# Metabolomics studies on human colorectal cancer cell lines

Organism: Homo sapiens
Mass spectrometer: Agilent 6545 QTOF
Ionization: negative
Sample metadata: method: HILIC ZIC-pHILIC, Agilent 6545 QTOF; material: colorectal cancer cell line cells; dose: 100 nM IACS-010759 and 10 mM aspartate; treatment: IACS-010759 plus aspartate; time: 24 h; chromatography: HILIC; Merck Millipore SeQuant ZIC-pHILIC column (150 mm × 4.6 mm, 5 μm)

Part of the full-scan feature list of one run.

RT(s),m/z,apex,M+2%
242,479.296,3.4e3,-
242,301.159,3.4e3,-
242,111.001,2.9e3,-
242,758.569,2.4e3,-
242,582.340,6.7e3,-
242,560.897,4.6e3,-
242,603.986,2.2e3,-
243,857.546,3.4e3,-
244,772.572,3.3e3,-
244,66.020,3.0e3,-
244,492.344,2.5e3,-
244,844.978,2.0e3,-
244,851.602,2.0e3,-
245,250.980,3.2e3,-
245,554.308,2.8e3,-
245,437.277,2.3e3,-
245,209.112,2.2e3,-
246,884.569,3.2e3,-
246,462.297,2.4e3,-
246,773.568,2.2e3,-
246,66.010,5.7e3,-
246,584.355,4.6e3,-
246,500.277,4.3e3,-
246,500.302,2.5e3,-
247,480.309,7.4e3,-
247,344.999,3.6e3,-
247,770.602,2.6e3,-
247,557.327,2.5e3,-
248,444.995,4.6e3,-
248,474.310,2.4e3,-
248,758.565,2.1e3,-
248,478.293,9.2e3,-
248,841.544,2.7e3,-
248,583.343,2.6e3,-
249,562.899,2.7e3,-
249,836.626,2.0e3,-
250,556.325,7.7e3,-
250,247.461,4.4e3,-
250,250.976,2.9e3,-
250,258.170,2.8e3,-
